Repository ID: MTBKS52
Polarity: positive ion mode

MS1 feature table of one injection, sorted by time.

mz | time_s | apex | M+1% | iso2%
484.401 | 975 | 1.8e1 | - | -
485.376 | 975 | 1.7e1 | - | -
228.202 | 975 | 1.7e1 | - | -
101.011 | 975 | 8.1e0 | - | -
605.579 | 975 | 4.5e1 | - | -
624.636 | 975 | 4.5e1 | - | -
635.631 | 975 | 3.4e1 | - | -
510.506 | 975 | 3.0e1 | - | -
482.470 | 975 | 1.9e1 | - | -
933.631 | 975 | 1.3e1 | - | -
149.028 | 975 | 1.1e1 | - | -
129.993 | 975 | 1.0e1 | - | -
173.080 | 975 | 9.1e0 | - | -
676.674 | 976 | 4.7e1 | - | -
633.609 | 976 | 4.3e1 | - | -
658.628 | 976 | 4.2e1 | - | -
661.645 | 976 | 3.1e1 | - | -
597.619 | 976 | 2.6e1 | - | -
559.500 | 976 | 2.0e1 | - | -
741.659 | 976 | 1.6e1 | - | -
540.355 | 976 | 1.0e1 | - | -
690.687 | 976 | 3.4e1 | - | -
684.651 | 976 | 2.5e1 | - | -
657.607 | 976 | 2.3e1 | - | -
710.686 | 976 | 2.2e1 | - | -
694.715 | 976 | 2.1e1 | - | -
217.110 | 976 | 1.8e1 | - | -
519.473 | 976 | 1.6e1 | - | -
635.149 | 976 | 1.2e1 | - | -
647.631 | 977 | 3.5e1 | - | -
704.695 | 977 | 2.7e1 | - | -
705.718 | 977 | 2.0e1 | - | -
542.566 | 977 | 2.0e1 | - | -
715.215 | 977 | 1.8e1 | - | -
497.490 | 977 | 1.8e1 | - | -
685.645 | 977 | 1.7e1 | - | -
527.548 | 977 | 1.3e1 | - | -
745.667 | 977 | 1.2e1 | - | -
113.019 | 977 | 1.2e1 | - | -
664.668 | 977 | 4.6e1 | - | -
674.652 | 977 | 4.2e1 | - | -
522.498 | 977 | 3.3e1 | - | -
401.293 | 977 | 3.0e1 | - | -
434.340 | 977 | 2.2e1 | - | -
492.456 | 977 | 1.5e1 | - | -
623.620 | 978 | 4.3e1 | - | -
537.521 | 978 | 3.1e1 | - | -
102.088 | 978 | 1.7e1 | - | -
341.265 | 978 | 1.4e1 | - | -
645.601 | 978 | 3.0e1 | - | -
612.640 | 978 | 2.0e1 | - | -
407.343 | 978 | 1.8e1 | - | -
471.348 | 978 | 1.1e1 | - | -
540.556 | 979 | 4.6e1 | - | -
780.556 | 979 | 2.4e1 | - | -
682.641 | 979 | 2.4e1 | - | -
705.544 | 979 | 2.2e1 | - | -
556.484 | 979 | 1.8e1 | - | -
500.529 | 979 | 1.3e1 | - | -
129.990 | 979 | 1.2e1 | - | -
834.622 | 979 | 1.1e1 | - | -
615.563 | 979 | 3.5e1 | - | -
445.316 | 979 | 2.9e1 | - | -
339.352 | 979 | 2.1e1 | - | -
514.552 | 979 | 1.1e1 | - | -
610.635 | 980 | 3.7e1 | - | -
567.576 | 980 | 3.3e1 | - | -
586.529 | 980 | 2.7e1 | - | -
112.086 | 980 | 1.6e1 | - | -
588.551 | 980 | 4.4e1 | - | -
575.527 | 980 | 3.7e1 | - | -
678.694 | 980 | 2.9e1 | - | -
357.275 | 980 | 2.2e1 | - | -
380.347 | 980 | 1.4e1 | - | -
667.705 | 980 | 1.4e1 | - | -
577.543 | 981 | 4.3e1 | - | -
676.670 | 981 | 3.9e1 | - | -
675.656 | 981 | 3.4e1 | - | -
102.130 | 981 | 3.0e1 | - | -
684.641 | 981 | 2.7e1 | - | -
313.240 | 981 | 2.6e1 | - | -
555.571 | 981 | 2.5e1 | - | -
597.611 | 981 | 2.4e1 | - | -
532.484 | 981 | 2.2e1 | - | -
927.251 | 981 | 2.0e1 | - | -
112.091 | 981 | 1.9e1 | - | -
439.330 | 981 | 1.5e1 | - | -
595.602 | 981 | 4.5e1 | - | -
651.663 | 981 | 3.5e1 | - | -
661.634 | 981 | 3.4e1 | - | -
549.517 | 981 | 3.1e1 | - | -
520.489 | 981 | 2.8e1 | - | -
621.408 | 981 | 2.5e1 | - | -
533.496 | 981 | 1.8e1 | - | -
668.719 | 981 | 1.4e1 | - | -
245.885 | 981 | 1.1e1 | - | -
646.634 | 982 | 5.1e1 | - | -
652.677 | 982 | 4.7e1 | - | -
623.636 | 982 | 3.4e1 | - | -
690.680 | 982 | 2.8e1 | - | -
385.294 | 982 | 2.4e1 | - | -
599.519 | 982 | 2.2e1 | - | -
511.495 | 982 | 2.1e1 | - | -
484.384 | 982 | 1.7e1 | - | -
562.541 | 982 | 4.7e1 | - | -
603.565 | 982 | 3.9e1 | - | -
659.627 | 982 | 3.6e1 | - | -
485.382 | 982 | 2.8e1 | - | -
627.565 | 982 | 2.6e1 | - | -
542.578 | 982 | 2.3e1 | - | -
751.533 | 982 | 1.9e1 | - | -
149.024 | 982 | 1.7e1 | - | -
660.644 | 983 | 4.9e1 | - | -
569.589 | 983 | 2.6e1 | - | -
443.340 | 983 | 2.2e1 | - | -
714.677 | 983 | 2.2e1 | - | -
391.297 | 983 | 1.8e1 | - | -
145.961 | 983 | 1.6e1 | - | -
644.614 | 983 | 4.5e1 | - | -
536.521 | 983 | 4.5e1 | - | -
635.621 | 983 | 3.9e1 | - | -
688.662 | 983 | 3.6e1 | - | -
540.547 | 983 | 3.6e1 | - | -
708.505 | 983 | 1.2e1 | - | -
550.533 | 984 | 4.7e1 | - | -
539.534 | 984 | 3.6e1 | - | -
589.540 | 984 | 3.3e1 | - | -
625.650 | 984 | 2.9e1 | - | -
657.601 | 984 | 2.7e1 | - | -
103.960 | 984 | 2.6e1 | - | -
782.720 | 984 | 9.8e0 | - | -
616.578 | 984 | 3.9e1 | - | -
614.574 | 984 | 3.6e1 | - | -
692.700 | 984 | 3.1e1 | - | -
717.668 | 984 | 2.3e1 | - | -
496.485 | 984 | 2.2e1 | - | -
738.705 | 984 | 2.1e1 | - | -
140.996 | 984 | 2.0e1 | - | -
663.469 | 984 | 2.0e1 | - | -
932.647 | 984 | 1.5e1 | - | -
102.094 | 984 | 1.2e1 | - | -
638.661 | 985 | 4.8e1 | 42 | -
630.591 | 985 | 4.8e1 | - | -
664.673 | 985 | 4.5e1 | - | -
562.533 | 985 | 4.1e1 | - | -
548.519 | 985 | 3.5e1 | - | -
583.610 | 985 | 2.3e1 | - | -
610.626 | 985 | 4.4e1 | - | -
665.458 | 985 | 1.2e1 | - | -
595.591 | 986 | 5.0e1 | - | -
619.589 | 986 | 4.3e1 | - | -
182.194 | 986 | 3.7e1 | - | -
526.532 | 986 | 3.3e1 | - | -
510.513 | 986 | 2.9e1 | - | -
689.674 | 986 | 2.2e1 | - | -
685.633 | 986 | 2.1e1 | - | -
605.577 | 986 | 4.8e1 | - | -
644.601 | 986 | 4.1e1 | - | -
603.550 | 986 | 3.8e1 | - | -
793.562 | 986 | 3.0e1 | - | -
718.716 | 986 | 2.9e1 | - | -
556.577 | 986 | 2.6e1 | - | -
559.495 | 986 | 2.2e1 | - | -
544.494 | 986 | 2.0e1 | - | -
509.492 | 986 | 2.0e1 | - | -
124.088 | 986 | 2.0e1 | - | -
484.389 | 986 | 2.0e1 | - | -
583.488 | 986 | 1.8e1 | - | -
538.540 | 987 | 4.9e1 | - | -
588.552 | 987 | 3.9e1 | - | -
512.508 | 987 | 3.5e1 | - | -
788.613 | 987 | 2.8e1 | 71 | -
385.301 | 987 | 2.1e1 | - | -
533.369 | 987 | 1.9e1 | - | -
384.351 | 987 | 1.5e1 | - | -
355.287 | 987 | 1.5e1 | - | -
581.587 | 987 | 4.2e1 | - | -
680.689 | 987 | 3.2e1 | - | -
661.636 | 987 | 2.9e1 | - | -
586.533 | 987 | 2.7e1 | - | -
429.308 | 987 | 2.6e1 | - | -
112.091 | 987 | 1.6e1 | - | -
938.606 | 987 | 1.5e1 | - | -
648.644 | 988 | 5.1e1 | - | -
610.621 | 988 | 4.7e1 | - | -
607.602 | 988 | 4.5e1 | - | -
749.544 | 988 | 3.9e1 | - | -
744.587 | 988 | 3.9e1 | - | -
658.633 | 988 | 3.7e1 | - | -
702.685 | 988 | 2.9e1 | - | -
508.491 | 988 | 2.4e1 | - | -
700.683 | 988 | 2.3e1 | - | -
715.206 | 988 | 1.9e1 | - | -
712.655 | 988 | 1.9e1 | - | -
770.674 | 988 | 1.4e1 | - | -
491.433 | 988 | 1.1e1 | - | -
645.615 | 988 | 2.9e1 | - | -
102.131 | 988 | 2.9e1 | - | -
560.524 | 988 | 2.6e1 | - | -
445.330 | 988 | 2.5e1 | - | -
